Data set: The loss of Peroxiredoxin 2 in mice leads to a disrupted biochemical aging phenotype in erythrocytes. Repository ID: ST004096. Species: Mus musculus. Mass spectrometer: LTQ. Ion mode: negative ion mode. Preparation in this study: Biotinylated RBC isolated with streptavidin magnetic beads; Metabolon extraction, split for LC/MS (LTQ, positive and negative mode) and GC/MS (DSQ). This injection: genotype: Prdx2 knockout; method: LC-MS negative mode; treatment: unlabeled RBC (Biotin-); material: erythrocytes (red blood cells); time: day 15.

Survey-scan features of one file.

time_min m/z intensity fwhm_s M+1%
2.90 339.2 1.8e3 3 -
2.90 822.9 1.8e3 2 -
2.90 373.4 1.8e3 2 -
2.90 495.5 1.4e3 3 -
2.90 497.0 1.3e3 2 -
2.91 282.0 1.0e4 4 -
2.91 258.1 5.6e3 3 -
2.91 284.2 4.7e3 4 -
2.91 641.8 2.5e3 3 -
2.91 224.1 2.0e3 2 -
2.91 821.1 2.0e3 2 35
2.91 221.1 1.5e3 4 -
2.91 379.1 1.0e3 5 -
2.91 840.1 1.0e3 2 59
2.91 246.7 2.2e3 3 -
2.91 238.1 2.0e3 4 -
2.91 642.7 1.8e3 2 51
2.91 296.2 1.0e3 1 -
2.91 374.2 1.0e3 3 -
2.92 191.2 5.0e3 4 -
2.92 194.4 2.2e3 4 -
2.92 270.3 1.5e3 9 -
2.92 331.9 1.5e3 3 -
2.92 863.0 1.1e3 3 -
2.93 195.1 2.9e3 11 -
2.93 193.1 1.5e3 13 -
2.93 384.0 1.2e3 2 -
2.94 178.1 9.1e3 2 -
2.94 413.3 3.2e3 4 32
2.94 365.6 2.4e3 3 28
2.94 188.2 1.8e3 5 -
2.94 559.3 7.4e3 2 29
2.94 241.1 4.1e3 3 -
2.94 365.9 2.3e3 3 28
2.94 204.3 1.4e3 3 -
2.94 251.1 1.3e3 2 -
2.96 297.2 6.2e3 2 -
2.96 246.1 1.9e3 4 -
2.96 314.8 1.4e3 5 -
2.96 268.6 1.2e3 6 -
2.97 246.9 1.8e3 7 -
2.99 316.5 2.3e3 13 -
2.99 266.8 1.7e3 3 -
3.00 189.1 4.2e3 2 -
3.00 311.2 1.4e3 4 -
3.01 418.8 1.4e3 5 -
3.01 494.1 1.1e3 8 -
3.02 242.5 1.8e3 4 -
3.02 372.6 1.2e3 6 -
3.03 144.4 4.0e3 4 -
3.03 328.7 1.9e3 10 -
3.04 250.8 3.7e3 8 21
3.04 268.2 3.1e3 2 -
3.04 312.7 2.2e3 7 -
3.04 274.2 1.1e3 11 -
3.04 220.2 1.5e3 10 -
3.04 356.5 1.4e3 6 40
3.05 356.8 1.4e3 12 -
3.05 266.2 1.1e3 3 -
3.06 603.3 4.9e3 2 -
3.07 206.3 1.8e3 12 -
3.07 262.2 1.1e3 3 -
3.07 350.5 1.7e3 10 -
3.07 440.4 1.5e3 4 -
3.07 434.3 1.4e3 3 32
3.07 300.5 1.2e3 3 -
3.07 400.8 1.1e3 3 -
3.08 156.3 1.7e3 5 -
3.08 272.3 1.1e3 8 -
3.08 566.3 1.1e3 3 -
3.08 339.0 1.1e3 3 -
3.09 334.6 2.3e3 10 -
3.09 280.4 1.7e3 3 -
3.09 456.2 1.5e3 4 -
3.09 418.4 1.4e3 2 -
3.09 500.6 1.3e3 2 -
3.09 446.1 1.2e3 3 27
3.09 370.6 1.1e3 3 -
3.09 560.4 1.0e3 2 -
3.10 316.1 1.4e3 2 -
3.10 252.1 1.3e3 8 -
3.10 314.6 1.1e3 2 -
3.10 228.2 8.8e3 2 -
3.10 462.2 4.6e3 2 -
3.10 394.6 1.2e3 5 -
3.10 444.1 1.2e3 4 -
3.10 329.6 1.1e3 4 -
3.11 411.1 1.3e3 3 -
3.11 385.2 1.3e3 2 -
3.12 302.7 2.9e3 4 -
3.12 311.2 2.7e3 3 -
3.12 427.8 1.6e3 3 -
3.12 470.6 1.1e3 5 -
3.13 507.0 6.2e3 2 -
3.13 327.9 5.4e3 4 -
3.13 511.0 4.5e3 3 28
3.13 775.7 2.3e3 2 -
3.13 325.3 2.1e3 4 -
3.13 302.2 1.5e3 6 -
3.13 439.1 1.2e3 2 -
3.13 777.8 1.1e3 2 -
3.13 486.0 1.1e4 2 -
3.13 508.9 8.7e3 3 21
3.13 304.8 7.7e3 2 -
3.13 289.7 7.0e3 2 17
3.13 287.7 6.3e3 2 17
3.13 280.0 3.5e3 2 -
3.13 301.0 1.9e3 3 -
3.13 373.1 1.5e3 3 -
3.13 773.9 1.0e3 4 73
3.14 325.9 4.9e3 4 -
3.14 773.6 2.1e3 3 35
3.14 327.0 2.0e3 7 -
3.15 592.3 1.7e3 4 -
3.15 411.6 1.5e3 4 -
3.15 342.0 1.1e3 4 -
3.15 431.1 1.1e3 6 -
3.16 647.4 4.1e3 2 40
3.16 316.6 3.2e3 2 -
3.16 409.6 1.3e3 4 -
3.16 257.2 2.0e3 2 -
3.16 120.2 1.8e3 5 -
3.17 192.1 2.0e3 2 -
3.17 266.6 1.9e3 4 -
3.18 385.1 2.5e3 2 42
3.18 264.2 1.8e3 8 -
3.18 268.2 1.3e3 3 -
3.19 312.8 1.4e3 4 -
3.20 237.1 1.5e3 3 -
3.20 510.1 1.1e3 3 -
3.21 267.3 1.3e3 5 -
3.22 462.2 7.5e3 2 -
3.22 484.2 1.8e3 4 -
3.23 285.3 1.2e3 12 -
3.23 505.7 1.1e3 2 -
3.23 418.7 1.6e3 3 -
3.23 434.8 1.0e3 4 -
3.24 691.4 3.6e3 3 31
3.24 259.1 1.1e3 5 -
3.25 250.2 1.8e3 5 -
3.25 363.6 1.2e3 5 -
3.26 156.3 1.9e3 8 -
3.26 385.1 1.6e3 3 -
3.26 272.6 1.1e3 4 -
3.26 174.2 1.6e3 6 -
3.26 265.1 1.1e3 6 -
3.26 234.2 1.0e3 10 -
3.27 290.4 1.2e3 3 -
3.28 197.1 5.2e3 3 -
3.28 258.8 1.6e3 7 -
3.28 298.5 1.4e3 3 -
3.28 483.1 1.2e3 5 -
3.29 194.2 1.9e3 9 -
3.29 295.1 1.6e3 4 -
3.29 286.6 1.3e3 14 -
3.29 325.1 1.3e3 2 -
3.29 307.1 1.2e3 6 -
3.29 290.7 1.1e3 4 -
3.29 434.4 1.8e3 10 -
3.29 329.6 1.2e3 4 -
3.29 414.8 1.2e3 4 -
3.30 328.5 2.1e3 9 -
3.30 407.9 1.3e3 2 -
3.30 301.1 1.3e3 5 -
3.30 414.2 1.2e3 6 -
3.31 240.1 1.2e4 2 -
3.31 242.1 4.5e3 3 -
3.31 338.2 1.4e3 7 -
3.32 313.4 1.5e3 2 -
3.32 374.5 1.3e3 7 -
3.32 491.9 1.2e3 6 -
3.32 306.1 1.0e3 7 -
3.32 526.0 1.6e3 4 -
3.33 361.0 1.8e3 3 -
3.33 735.6 1.4e3 2 -
3.33 395.9 1.1e3 9 -
3.34 244.9 5.7e3 3 -
3.34 243.1 5.2e3 5 -
3.34 479.2 1.9e3 3 -
3.34 432.9 1.1e3 6 -
3.35 505.0 1.0e3 4 -
3.36 330.6 3.4e3 5 -
3.36 418.4 2.6e3 16 21
3.36 503.8 1.2e3 5 -
3.36 392.4 1.2e3 4 -
3.36 258.3 1.1e3 4 -
3.36 267.1 2.3e3 2 -
3.36 209.1 2.3e3 5 -
3.36 247.0 1.3e3 15 -
3.36 501.9 1.1e3 12 -
3.37 208.1 7.3e3 2 -
3.37 224.1 1.9e3 2 -
3.37 478.5 1.3e3 2 -
3.37 314.2 1.3e3 3 -
3.37 450.8 1.2e3 5 -
3.38 252.0 1.0e4 2 -
3.38 288.8 1.4e3 7 -
3.38 176.1 1.3e3 15 -
3.38 248.2 1.3e3 4 -
3.38 434.0 1.3e3 2 -
